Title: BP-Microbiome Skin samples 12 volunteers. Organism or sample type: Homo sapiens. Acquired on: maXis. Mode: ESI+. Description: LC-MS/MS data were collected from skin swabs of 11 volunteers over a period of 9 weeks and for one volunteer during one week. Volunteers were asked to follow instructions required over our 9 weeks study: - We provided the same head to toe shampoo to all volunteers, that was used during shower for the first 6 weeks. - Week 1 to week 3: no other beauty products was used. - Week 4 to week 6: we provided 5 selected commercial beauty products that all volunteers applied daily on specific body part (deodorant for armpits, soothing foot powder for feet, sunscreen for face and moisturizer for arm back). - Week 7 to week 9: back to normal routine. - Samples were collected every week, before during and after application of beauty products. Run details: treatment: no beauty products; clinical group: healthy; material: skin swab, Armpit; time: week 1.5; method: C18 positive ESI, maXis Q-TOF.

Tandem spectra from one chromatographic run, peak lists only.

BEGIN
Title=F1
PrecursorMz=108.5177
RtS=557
99.513 95; 100.015 100;
108.516 64
END

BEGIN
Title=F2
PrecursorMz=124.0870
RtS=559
123.054 8; 123.089 11;
123.965 5; 124.039 6;
124.061 2; 124.087 100
END

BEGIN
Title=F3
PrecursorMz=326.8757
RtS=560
90.975 28; 158.963 100;
185.893 30; 238.925 41;
261.893 45; 263.891 25;
264.883 25; 273.181 12;
278.842 30; 279.907 30;
282.893 27; 286.907 13;
302.927 16; 306.919 28
END

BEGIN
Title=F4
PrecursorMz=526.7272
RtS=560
158.963 36; 175.114 33;
189.015 35; 190.899 100;
226.959 28; 237.192 39;
241.275 40; 284.809 32;
294.942 45; 410.761 28;
444.723 28; 498.408 27;
511.299 33; 524.422 31
END

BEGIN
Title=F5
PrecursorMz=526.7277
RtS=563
80.948 29; 111.115 40;
133.092 57; 142.175 37;
190.904 100; 208.915 28;
241.220 30; 242.927 31;
252.867 37; 284.823 30;
288.843 26; 312.921 30;
444.713 27; 490.482 36
END

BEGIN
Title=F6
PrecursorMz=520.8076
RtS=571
80.947 44; 85.098 44;
148.933 38; 175.035 39;
190.901 85; 191.901 50;
209.913 48; 216.920 45;
218.922 45; 226.951 100;
352.808 47; 352.894 65;
369.025 37; 428.835 40
END

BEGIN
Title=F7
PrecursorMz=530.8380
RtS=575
87.978 41; 90.979 36;
142.947 42; 158.962 71;
192.902 35; 196.862 37;
226.951 100; 244.958 35;
352.907 35; 429.281 41;
438.831 38; 464.718 53;
508.973 38; 528.377 36
END

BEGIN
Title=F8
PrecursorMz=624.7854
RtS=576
80.949 68; 98.092 63;
141.162 72; 196.137 57;
216.925 57; 225.130 58;
231.208 75; 233.167 71;
273.168 66; 301.220 60;
317.013 60; 340.771 61;
342.763 71; 352.801 100
END

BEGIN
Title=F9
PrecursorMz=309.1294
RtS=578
82.945 78; 90.977 45;
140.071 32; 140.912 43;
168.038 37; 184.897 39;
211.116 12; 211.154 19;
242.846 43; 245.107 47;
260.855 38; 268.113 52;
306.334 14; 309.126 100
END

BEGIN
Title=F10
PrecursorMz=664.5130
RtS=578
115.114 100; 157.124 36;
158.961 33; 173.154 43;
214.152 54; 216.924 33;
233.174 61; 272.696 48;
359.268 42; 580.432 34;
656.495 53; 659.020 34;
660.945 36; 664.520 37
END

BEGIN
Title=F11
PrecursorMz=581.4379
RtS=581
107.969 31; 158.962 42;
170.142 39; 246.859 36;
276.877 34; 297.204 38;
310.839 38; 318.835 46;
320.915 31; 342.765 34;
345.910 31; 410.789 35;
514.797 35; 581.435 100
END

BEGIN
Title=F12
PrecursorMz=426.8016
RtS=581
80.949 42; 90.977 100;
90.994 30; 95.086 46;
158.969 40; 184.887 50;
190.905 45; 234.055 42;
236.990 45; 237.976 40;
242.852 38; 243.845 30;
258.885 70; 403.784 34
END

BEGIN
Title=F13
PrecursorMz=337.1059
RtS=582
80.960 34; 109.102 47;
132.989 39; 151.008 37;
200.857 13; 319.293 34;
333.413 15; 337.103 100
END

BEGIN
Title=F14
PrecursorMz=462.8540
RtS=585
125.118 26; 145.127 31;
148.068 21; 158.963 47;
170.967 24; 183.208 24;
190.927 27; 214.221 21;
226.949 100; 253.877 25;
258.909 21; 284.819 32;
294.943 23; 346.790 22
END

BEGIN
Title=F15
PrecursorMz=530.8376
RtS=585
141.056 29; 158.961 33;
158.994 38; 171.136 26;
205.099 31; 226.947 100;
226.967 39; 242.850 26;
252.883 27; 293.814 31;
307.849 37; 346.820 34;
351.806 28; 389.367 40
END

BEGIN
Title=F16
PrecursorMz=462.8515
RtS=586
80.950 21; 90.977 31;
158.965 28; 184.885 27;
190.908 23; 201.144 26;
226.950 100; 270.265 35;
296.091 30; 296.813 24;
350.945 23; 357.143 23;
445.376 27; 448.934 25
END

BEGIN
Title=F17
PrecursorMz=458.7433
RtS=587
158.964 43; 184.889 30;
196.862 28; 304.836 28;
320.864 35; 324.160 39;
326.804 27; 341.774 34;
344.765 100; 352.791 25;
360.785 42; 443.177 47;
444.191 31; 456.336 49
END

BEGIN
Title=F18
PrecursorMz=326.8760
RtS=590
90.979 71; 120.989 31;
141.933 23; 158.963 100;
170.967 38; 190.907 26;
208.917 28; 233.902 28;
243.888 26; 252.905 23;
265.191 29; 287.911 20;
288.883 26; 325.241 32
END

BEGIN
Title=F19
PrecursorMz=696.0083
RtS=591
125.031 70; 182.996 87;
201.138 76; 214.155 100;
284.827 76; 290.233 75;
352.824 71; 374.888 70;
462.684 64; 527.696 70;
671.488 71; 687.990 65;
688.966 81; 692.796 76
END

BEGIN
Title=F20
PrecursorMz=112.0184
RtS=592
74.935 59; 97.005 93;
98.010 82; 100.009 100;
106.013 62
END

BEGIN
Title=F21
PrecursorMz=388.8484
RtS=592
117.863 67; 142.992 66;
184.897 100; 201.183 14;
220.870 73; 252.868 64;
278.899 50; 295.209 56;
318.895 55; 320.858 61;
344.787 25; 387.235 67;
387.271 95
END

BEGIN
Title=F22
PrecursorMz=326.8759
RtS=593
90.978 72; 158.963 100;
159.963 23; 178.896 29;
178.920 28; 208.920 38;
215.894 23; 230.115 28;
233.900 24; 261.906 39;
264.890 27; 265.003 35;
309.232 30; 325.167 35
END

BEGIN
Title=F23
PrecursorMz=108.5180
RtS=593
100.017 65; 108.518 100
END

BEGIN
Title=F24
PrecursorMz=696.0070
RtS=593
101.096 44; 218.920 45;
226.948 100; 301.727 49;
334.918 45; 352.802 46;
405.317 46; 447.868 45;
452.339 55; 476.339 50;
489.879 69; 508.708 52;
604.407 43; 696.005 83
END

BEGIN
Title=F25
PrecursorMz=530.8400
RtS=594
90.978 33; 158.963 83;
192.896 30; 226.950 100;
226.980 23; 227.957 25;
244.992 25; 282.840 25;
297.824 26; 314.875 31;
334.805 26; 370.826 26;
465.172 27; 488.270 24
END

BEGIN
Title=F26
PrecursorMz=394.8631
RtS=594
90.971 31; 98.915 24;
126.945 34; 158.965 49;
160.851 25; 184.902 21;
195.125 49; 200.865 33;
226.951 100; 322.270 21;
323.262 23; 379.304 19;
393.141 23; 393.295 18
END

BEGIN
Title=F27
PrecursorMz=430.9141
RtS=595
90.979 21; 92.979 11;
158.963 17; 177.032 14;
210.988 9; 226.951 100;
226.987 12; 262.143 11;
294.943 20; 296.186 10;
320.103 10; 362.923 15;
385.173 12; 428.317 11
END

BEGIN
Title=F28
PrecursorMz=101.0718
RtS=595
100.006 48; 101.072 100;
101.108 45
END

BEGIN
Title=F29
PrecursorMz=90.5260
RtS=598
77.874 4; 78.946 8;
79.000 11; 79.019 37;
81.015 7; 82.020 9;
88.024 100; 89.018 9
END

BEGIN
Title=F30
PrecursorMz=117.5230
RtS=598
92.944 38; 98.963 82;
100.027 82; 100.996 63;
111.917 45; 114.957 100;
114.985 47; 115.961 82;
115.987 52
END

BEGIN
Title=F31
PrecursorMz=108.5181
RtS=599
79.996 12; 87.004 33;
87.072 5; 88.025 20;
89.959 11; 90.945 12;
96.007 32; 96.928 9;
97.026 27; 97.134 12;
97.929 11; 98.014 100;
98.966 13; 100.013 14
END

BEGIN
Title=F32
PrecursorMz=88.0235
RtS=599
87.944 18; 88.022 100
END

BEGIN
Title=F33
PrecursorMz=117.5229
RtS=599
96.011 59; 97.976 100;
98.959 58; 99.948 64;
115.961 21
END

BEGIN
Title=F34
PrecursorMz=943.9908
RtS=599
232.925 12; 271.875 10;
292.839 7; 519.884 13;
553.541 7; 667.045 6;
667.830 15; 770.589 10;
790.064 10; 856.566 12;
861.495 11; 896.562 9;
903.905 11; 943.997 100
END

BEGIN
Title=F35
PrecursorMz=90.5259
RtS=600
79.017 52; 80.018 12;
87.005 38; 87.987 4;
88.023 100; 88.101 6
END

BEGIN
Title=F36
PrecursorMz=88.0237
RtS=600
84.350 9; 86.007 100
END
